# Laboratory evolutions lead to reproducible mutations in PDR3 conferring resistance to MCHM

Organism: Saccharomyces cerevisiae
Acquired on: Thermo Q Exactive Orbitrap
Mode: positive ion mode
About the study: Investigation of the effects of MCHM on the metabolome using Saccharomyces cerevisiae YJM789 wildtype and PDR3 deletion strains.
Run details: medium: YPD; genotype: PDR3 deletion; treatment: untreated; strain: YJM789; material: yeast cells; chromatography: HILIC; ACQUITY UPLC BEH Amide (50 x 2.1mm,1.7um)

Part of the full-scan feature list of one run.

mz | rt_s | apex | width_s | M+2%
364.342 | 90 | 6.1e5 | 2 | -
87.092 | 90 | 5.1e5 | 4 | -
130.159 | 90 | 3.3e5 | 3 | -
167.093 | 90 | 2.0e6 | 6 | -
237.124 | 90 | 1.3e6 | 2 | -
166.054 | 90 | 7.9e5 | 8 | -
143.082 | 90 | 6.4e5 | 2 | -
181.097 | 90 | 5.9e5 | 3 | -
286.176 | 90 | 5.1e5 | 2 | -
94.066 | 90 | 4.1e5 | 2 | -
159.077 | 90 | 4.0e5 | 3 | -
281.009 | 90 | 3.5e5 | 3 | -
90.977 | 90 | 3.2e5 | 4 | -
112.051 | 90 | 1.5e5 | 4 | -
120.056 | 90 | 1.0e5 | 4 | -
157.097 | 91 | 1.7e6 | 3 | -
241.998 | 91 | 1.2e6 | 4 | -
151.058 | 91 | 1.1e6 | 2 | -
209.996 | 91 | 1.0e6 | 2 | -
196.049 | 91 | 1.0e6 | 2 | -
56.050 | 91 | 9.0e5 | 6 | -
182.082 | 91 | 8.3e5 | 2 | -
135.028 | 91 | 8.1e5 | 2 | -
279.133 | 91 | 7.4e5 | 6 | -
84.912 | 91 | 4.3e5 | 5 | -
399.261 | 91 | 3.3e5 | 3 | -
201.934 | 91 | 2.6e5 | 4 | -
243.996 | 91 | 2.1e5 | 3 | -
258.900 | 91 | 2.1e5 | 6 | -
217.118 | 91 | 2.1e5 | 6 | -
57.058 | 91 | 1.9e5 | 6 | -
385.245 | 92 | 1.6e6 | 4 | -
178.024 | 92 | 1.1e6 | 2 | -
55.055 | 92 | 9.3e5 | 3 | -
326.148 | 92 | 7.1e5 | 3 | -
423.201 | 92 | 6.8e5 | 3 | -
131.118 | 92 | 1.6e5 | 3 | -
79.998 | 92 | 1.0e5 | 8 | -
237.988 | 93 | 1.5e6 | 2 | -
148.097 | 93 | 9.5e5 | 3 | -
190.912 | 93 | 9.4e5 | 9 | -
112.896 | 93 | 9.3e5 | 10 | -
291.051 | 93 | 7.4e5 | 2 | -
179.028 | 93 | 7.2e5 | 5 | -
106.951 | 93 | 5.1e5 | 10 | -
297.004 | 93 | 4.8e5 | 3 | -
280.819 | 93 | 4.2e5 | 8 | -
148.043 | 93 | 4.0e5 | 4 | -
237.087 | 93 | 3.7e5 | 5 | -
245.161 | 93 | 3.5e5 | 4 | -
208.014 | 93 | 2.7e5 | 6 | -
300.192 | 93 | 2.7e5 | 3 | -
223.876 | 93 | 2.6e5 | 7 | -
307.838 | 93 | 1.8e5 | 6 | -
192.910 | 93 | 1.3e5 | 8 | -
380.965 | 93 | 1.2e5 | 4 | -
350.088 | 94 | 9.8e5 | 2 | -
358.835 | 94 | 7.9e5 | 8 | -
139.915 | 94 | 5.2e5 | 10 | -
177.135 | 94 | 4.6e5 | 4 | -
114.893 | 94 | 2.5e5 | 9 | -
282.816 | 94 | 2.3e5 | 8 | -
445.293 | 94 | 2.2e5 | 12 | -
337.160 | 94 | 2.0e5 | 5 | -
183.113 | 94 | 1.8e5 | 6 | -
489.319 | 94 | 1.1e5 | 11 | -
312.132 | 95 | 1.5e6 | 3 | -
432.958 | 95 | 1.4e6 | 3 | -
299.020 | 95 | 1.2e6 | 3 | -
350.995 | 95 | 7.2e5 | 2 | -
171.113 | 95 | 4.6e5 | 3 | -
129.103 | 95 | 4.1e5 | 3 | -
165.114 | 95 | 3.8e5 | 5 | -
210.882 | 95 | 2.4e5 | 6 | -
360.833 | 95 | 2.0e5 | 6 | -
122.920 | 95 | 1.9e5 | 5 | -
310.175 | 95 | 1.9e5 | 6 | -
378.805 | 95 | 1.6e5 | 6 | -
109.917 | 95 | 1.6e5 | 6 | -
365.157 | 95 | 1.5e5 | 14 | -
612.716 | 95 | 1.1e5 | 3 | -
364.780 | 95 | 1.0e5 | 6 | -
464.726 | 95 | 9.8e4 | 5 | -
274.873 | 95 | 1.9e6 | 8 | -
542.732 | 95 | 1.9e6 | 6 | 44
286.176 | 95 | 1.6e6 | 5 | -
460.768 | 95 | 1.2e6 | 6 | 18
79.993 | 95 | 8.8e5 | 6 | -
267.134 | 95 | 7.8e5 | 2 | -
626.693 | 95 | 7.4e5 | 5 | -
121.017 | 95 | 6.2e5 | 7 | -
442.796 | 95 | 5.7e5 | 8 | -
80.988 | 95 | 4.9e5 | 8 | -
294.844 | 95 | 4.8e5 | 6 | -
401.267 | 95 | 4.3e5 | 13 | -
628.692 | 95 | 4.3e5 | 5 | -
526.758 | 95 | 4.2e5 | 6 | -
276.872 | 95 | 3.9e5 | 8 | -
710.654 | 95 | 3.6e5 | 4 | -
79.994 | 95 | 3.5e5 | 6 | -
324.132 | 95 | 3.2e5 | 4 | -
309.062 | 95 | 3.2e5 | 5 | -
712.652 | 95 | 3.0e5 | 4 | -
306.147 | 95 | 2.4e5 | 6 | -
546.728 | 95 | 2.1e5 | 4 | -
610.719 | 95 | 2.0e5 | 5 | -
362.088 | 95 | 2.0e5 | 4 | -
444.794 | 95 | 1.9e5 | 6 | -
393.023 | 95 | 1.8e5 | 4 | -
528.756 | 95 | 1.7e5 | 6 | -
122.930 | 95 | 1.5e5 | 3 | -
630.689 | 95 | 1.3e5 | 3 | -
694.680 | 95 | 8.0e4 | 3 | -
371.229 | 96 | 5.8e5 | 3 | -
79.980 | 96 | 2.3e5 | 8 | -
409.184 | 96 | 1.9e5 | 6 | -
122.097 | 96 | 1.2e5 | 13 | -
79.982 | 96 | 1.1e5 | 4 | -
320.161 | 96 | 1.1e5 | 3 | -
473.324 | 96 | 1.1e5 | 6 | -
256.983 | 96 | 1.1e5 | 6 | -
341.955 | 97 | 1.9e6 | 3 | -
123.044 | 97 | 1.9e6 | 3 | -
425.916 | 97 | 1.8e6 | 3 | -
147.044 | 97 | 8.0e5 | 2 | -
119.050 | 97 | 7.2e5 | 2 | -
453.168 | 97 | 7.1e5 | 14 | -
242.019 | 97 | 6.8e5 | 3 | -
277.105 | 97 | 4.9e5 | 10 | -
332.218 | 97 | 3.6e5 | 3 | -
296.804 | 97 | 3.2e5 | 7 | -
80.001 | 97 | 2.4e5 | 5 | -
289.141 | 97 | 2.4e5 | 11 | -
441.189 | 97 | 2.3e5 | 13 | -
189.053 | 97 | 2.2e5 | 9 | -
347.183 | 97 | 1.8e5 | 11 | -
387.271 | 97 | 1.5e5 | 5 | -
231.100 | 97 | 1.4e5 | 7 | -
311.126 | 97 | 1.0e5 | 7 | -
298.802 | 97 | 1.0e5 | 5 | -
405.225 | 97 | 7.7e4 | 4 | -
251.151 | 98 | 1.3e6 | 4 | -
212.843 | 98 | 1.2e6 | 9 | -
357.240 | 98 | 1.2e6 | 11 | 6
233.079 | 98 | 8.3e5 | 9 | -
83.058 | 98 | 7.2e5 | 6 | -
262.119 | 98 | 6.3e5 | 3 | -
385.272 | 98 | 4.4e5 | 11 | -
405.972 | 98 | 3.5e5 | 4 | -
174.896 | 98 | 2.8e5 | 10 | -
212.852 | 98 | 2.5e5 | 9 | -
421.967 | 98 | 2.4e5 | 3 | -
429.298 | 98 | 2.1e5 | 13 | -
176.885 | 98 | 2.1e5 | 9 | -
380.765 | 98 | 1.8e5 | 6 | -
371.219 | 98 | 1.5e5 | 13 | -
261.074 | 98 | 1.0e5 | 6 | -
371.256 | 98 | 8.2e4 | 4 | -
265.131 | 98 | 7.4e4 | 4 | -
174.887 | 99 | 1.3e6 | 10 | -
176.071 | 99 | 1.3e6 | 3 | -
330.060 | 99 | 1.3e6 | 6 | -
87.045 | 99 | 1.2e6 | 3 | -
360.213 | 99 | 9.8e5 | 3 | -
86.061 | 99 | 9.8e5 | 5 | -
154.098 | 99 | 7.7e5 | 3 | -
167.082 | 99 | 7.1e5 | 3 | -
130.065 | 99 | 5.3e5 | 3 | -
295.129 | 99 | 5.3e5 | 5 | -
122.027 | 99 | 5.2e5 | 3 | -
384.011 | 99 | 3.6e5 | 5 | -
214.841 | 99 | 2.9e5 | 7 | -
194.855 | 99 | 2.6e5 | 10 | -
398.169 | 99 | 1.9e5 | 3 | -
321.131 | 99 | 1.8e5 | 14 | -
297.110 | 99 | 1.2e5 | 7 | -
190.013 | 99 | 1.1e5 | 3 | -
367.152 | 99 | 8.8e4 | 7 | -
281.113 | 99 | 2.0e6 | 4 | -
279.134 | 99 | 1.3e6 | 3 | -
334.981 | 99 | 1.3e6 | 3 | -
298.117 | 99 | 1.2e6 | 3 | -
346.055 | 99 | 9.4e5 | 7 | -
577.275 | 99 | 7.1e5 | 3 | -
615.231 | 99 | 5.4e5 | 3 | -
157.097 | 99 | 4.8e5 | 3 | -
344.182 | 99 | 4.0e5 | 4 | -
337.057 | 99 | 3.4e5 | 3 | -
323.041 | 99 | 2.8e5 | 3 | -
152.057 | 99 | 1.2e5 | 5 | -
346.198 | 100 | 1.8e6 | 4 | -
117.103 | 100 | 1.7e6 | 3 | -
207.978 | 100 | 1.1e6 | 2 | -
134.081 | 100 | 7.4e5 | 6 | -
100.076 | 100 | 4.0e5 | 4 | -
318.203 | 100 | 3.0e5 | 4 | -
124.040 | 100 | 2.8e5 | 6 | -
327.121 | 100 | 1.7e5 | 12 | -
61.049 | 100 | 1.2e5 | 12 | -
383.147 | 100 | 1.1e5 | 6 | -
180.990 | 100 | 1.1e5 | 6 | -
199.988 | 100 | 1.0e5 | 5 | -
727.366 | 100 | 8.2e4 | 6 | -
144.139 | 100 | 7.7e4 | 11 | -
253.119 | 101 | 2.0e6 | 3 | -
227.139 | 101 | 7.9e5 | 3 | -
165.967 | 101 | 7.9e5 | 3 | -
165.114 | 101 | 7.4e5 | 3 | -
128.082 | 101 | 7.3e5 | 4 | -
357.214 | 101 | 7.1e5 | 4 | -
395.170 | 101 | 5.2e5 | 3 | -
257.150 | 101 | 4.2e5 | 2 | -
539.298 | 101 | 2.2e5 | 6 | -
359.229 | 101 | 2.1e5 | 5 | -
401.157 | 101 | 2.0e5 | 4 | -
141.959 | 101 | 1.7e5 | 4 | -
170.022 | 101 | 1.7e5 | 8 | -
201.124 | 101 | 1.6e5 | 6 | -
411.142 | 101 | 1.5e5 | 12 | -
487.195 | 101 | 1.5e5 | 5 | -
123.081 | 101 | 1.2e5 | 13 | -
183.989 | 101 | 9.3e4 | 4 | -
213.124 | 102 | 2.1e6 | 3 | -
331.198 | 102 | 1.5e6 | 3 | -
237.087 | 102 | 1.2e6 | 5 | -
369.154 | 102 | 8.0e5 | 3 | -
149.993 | 102 | 5.6e5 | 4 | -
302.171 | 102 | 4.6e5 | 6 | -
316.187 | 102 | 3.5e5 | 4 | -
345.132 | 102 | 3.2e5 | 4 | -
541.278 | 102 | 1.9e5 | 6 | -
323.148 | 102 | 1.9e5 | 3 | -
328.139 | 102 | 1.9e5 | 5 | -
413.194 | 102 | 1.5e5 | 12 | -
397.163 | 102 | 1.5e5 | 6 | -
357.131 | 102 | 1.5e5 | 4 | -
265.085 | 102 | 1.4e5 | 5 | -
547.400 | 102 | 1.2e5 | 6 | -
146.060 | 102 | 1.2e5 | 5 | -
408.369 | 102 | 1.1e5 | 6 | -
158.118 | 102 | 9.5e4 | 7 | -
385.199 | 102 | 9.1e4 | 9 | -
341.136 | 102 | 8.6e4 | 6 | -
230.114 | 103 | 1.8e6 | 3 | -
280.129 | 103 | 1.2e6 | 3 | -
318.130 | 103 | 5.7e5 | 3 | -
229.119 | 103 | 5.6e5 | 3 | -
331.177 | 103 | 5.3e5 | 3 | -
70.066 | 103 | 4.9e5 | 3 | -
273.075 | 103 | 4.4e5 | 3 | -
326.132 | 103 | 4.3e5 | 7 | -
380.337 | 103 | 3.0e5 | 4 | -
223.989 | 103 | 2.7e5 | 8 | -
236.116 | 103 | 2.3e5 | 3 | -
158.913 | 103 | 2.1e5 | 6 | -
99.056 | 103 | 2.0e5 | 5 | -
364.342 | 103 | 1.9e5 | 6 | -
268.176 | 103 | 1.7e5 | 9 | -
319.285 | 103 | 1.5e5 | 6 | -
167.013 | 103 | 1.4e5 | 10 | -
60.082 | 103 | 1.3e5 | 18 | -
189.980 | 103 | 8.5e4 | 8 | -
365.180 | 103 | 1.8e6 | 2 | -
276.171 | 103 | 1.3e6 | 3 | -
268.127 | 103 | 1.3e6 | 4 | -
237.135 | 103 | 9.7e5 | 3 | -
332.182 | 103 | 9.7e5 | 4 | -
387.162 | 103 | 6.4e5 | 3 | -
326.705 | 103 | 6.4e5 | 3 | -
345.213 | 103 | 3.3e5 | 6 | -
141.114 | 103 | 2.3e5 | 9 | -
348.114 | 103 | 1.6e5 | 4 | -
276.143 | 104 | 2.0e6 | 3 | -
255.158 | 104 | 1.4e6 | 3 | -
242.161 | 104 | 1.3e6 | 3 | -
242.926 | 104 | 1.1e6 | 3 | -
371.240 | 104 | 1.0e6 | 4 | -
290.109 | 104 | 6.4e5 | 3 | -
195.113 | 104 | 5.5e5 | 3 | -
174.938 | 104 | 3.3e5 | 4 | -
215.093 | 104 | 3.2e5 | 5 | -
273.167 | 104 | 3.1e5 | 11 | -
164.921 | 105 | 1.3e6 | 3 | -
183.965 | 105 | 1.0e6 | 7 | -
64.018 | 105 | 9.9e5 | 6 | -
217.105 | 105 | 7.4e5 | 10 | -
232.908 | 105 | 6.3e5 | 3 | -
65.014 | 105 | 5.8e5 | 6 | -
106.040 | 105 | 5.6e5 | 6 | -
261.131 | 105 | 3.9e5 | 9 | -
385.293 | 105 | 3.7e5 | 9 | -
247.140 | 105 | 3.5e5 | 4 | -
338.135 | 105 | 3.4e5 | 8 | -
173.079 | 105 | 3.0e5 | 5 | -
215.126 | 105 | 2.5e5 | 5 | -
164.930 | 105 | 2.4e5 | 3 | -
313.052 | 105 | 2.1e5 | 5 | -
107.967 | 105 | 1.9e5 | 3 | -
331.209 | 105 | 1.8e5 | 9 | -
229.141 | 105 | 1.7e5 | 3 | -
64.031 | 105 | 1.4e5 | 6 | -
289.154 | 105 | 1.1e5 | 6 | -
309.130 | 106 | 1.7e6 | 3 | -
290.171 | 106 | 1.6e6 | 4 | -
144.066 | 106 | 1.1e6 | 4 | -
283.129 | 106 | 9.8e5 | 6 | -
339.164 | 106 | 9.2e5 | 4 | -
341.267 | 106 | 8.9e5 | 10 | -
341.182 | 106 | 7.3e5 | 2 | -
331.112 | 106 | 6.1e5 | 3 | -
294.155 | 106 | 5.7e5 | 4 | -
277.077 | 106 | 3.7e5 | 2 | -
312.153 | 106 | 3.6e5 | 3 | -
142.948 | 106 | 3.0e5 | 8 | -
387.224 | 106 | 2.2e5 | 4 | -
148.994 | 106 | 2.0e5 | 3 | -
105.027 | 106 | 1.4e5 | 4 | -
523.324 | 106 | 9.4e4 | 4 | -
84.045 | 107 | 2.1e6 | 4 | -
260.161 | 107 | 2.0e6 | 4 | -
214.006 | 107 | 1.9e6 | 4 | -
217.119 | 107 | 1.5e6 | 4 | -
56.050 | 107 | 1.3e6 | 10 | -
198.088 | 107 | 1.1e6 | 4 | -
142.939 | 107 | 1.0e6 | 7 | -
140.068 | 107 | 9.7e5 | 6 | -
203.114 | 107 | 8.0e5 | 4 | -
329.182 | 107 | 6.3e5 | 6 | -
200.114 | 107 | 6.2e5 | 5 | -
282.143 | 107 | 5.5e5 | 3 | -
209.129 | 107 | 4.9e5 | 3 | -
369.298 | 107 | 3.6e5 | 10 | -
355.246 | 107 | 1.5e5 | 6 | -
295.152 | 107 | 1.4e5 | 5 | -
345.203 | 107 | 1.4e5 | 5 | -
259.129 | 107 | 1.7e6 | 3 | -
143.082 | 107 | 1.1e6 | 3 | -
254.111 | 107 | 9.2e5 | 3 | -
207.999 | 107 | 6.2e5 | 2 | -
97.077 | 107 | 5.2e5 | 48 | -
413.324 | 107 | 1.5e5 | 6 | -
422.201 | 108 | 1.6e6 | 5 | -
245.114 | 108 | 1.4e6 | 5 | -
604.307 | 108 | 1.2e6 | 3 | -
472.277 | 108 | 1.2e6 | 3 | -
134.081 | 108 | 1.1e6 | 4 | -
315.166 | 108 | 1.1e6 | 3 | -
184.072 | 108 | 8.9e5 | 3 | -
125.071 | 108 | 7.4e5 | 5 | -
154.073 | 108 | 7.0e5 | 5 | -
349.033 | 108 | 6.8e5 | 3 | -
227.103 | 108 | 6.7e5 | 4 | -
266.111 | 108 | 6.5e5 | 2 | -
170.043 | 108 | 6.1e5 | 4 | -
197.090 | 108 | 4.1e5 | 2 | -
131.047 | 108 | 3.8e5 | 3 | -
288.155 | 108 | 3.6e5 | 4 | -
57.058 | 108 | 2.9e5 | 4 | -
425.215 | 108 | 2.6e5 | 7 | -
131.034 | 109 | 1.9e6 | 5 | -
414.235 | 109 | 1.7e6 | 4 | -
191.041 | 109 | 1.6e6 | 3 | -
436.217 | 109 | 1.6e6 | 4 | -
298.138 | 109 | 1.3e6 | 4 | -
243.134 | 109 | 9.5e5 | 6 | -
582.325 | 109 | 7.7e5 | 4 | -
275.135 | 109 | 7.4e5 | 3 | -
172.061 | 109 | 6.2e5 | 4 | -
89.072 | 109 | 4.9e5 | 4 | -
351.164 | 109 | 3.6e5 | 8 | -
75.032 | 109 | 3.3e5 | 4 | -
127.073 | 109 | 3.2e5 | 8 | -
537.303 | 109 | 3.0e5 | 5 | -
243.006 | 109 | 2.8e5 | 7 | -
85.053 | 109 | 2.3e5 | 3 | -
127.123 | 109 | 1.4e5 | 18 | -
261.108 | 110 | 1.9e6 | 3 | -
282.120 | 110 | 1.6e6 | 3 | -
178.009 | 110 | 1.4e6 | 6 | -
188.103 | 110 | 1.3e6 | 3 | -
295.096 | 110 | 8.7e5 | 3 | -
311.124 | 110 | 5.8e5 | 4 | -
83.057 | 110 | 5.3e5 | 6 | -
258.109 | 110 | 4.9e5 | 3 | -
110.522 | 110 | 4.4e5 | 13 | -
238.038 | 110 | 4.2e5 | 2 | -
85.029 | 110 | 3.6e5 | 4 | -
170.081 | 110 | 3.4e5 | 10 | -
335.017 | 110 | 3.1e5 | 4 | -
334.099 | 110 | 2.7e5 | 6 | -
55.019 | 110 | 2.5e5 | 7 | -
57.035 | 110 | 1.9e5 | 4 | -
157.061 | 111 | 1.7e6 | 5 | -
301.130 | 111 | 1.3e6 | 3 | -
274.140 | 111 | 7.3e5 | 7 | -
401.203 | 111 | 5.9e5 | 3 | -
609.268 | 111 | 4.5e5 | 4 | -
111.056 | 111 | 3.5e5 | 11 | -
73.029 | 111 | 1.9e5 | 4 | -
59.061 | 111 | 1.6e5 | 19 | -
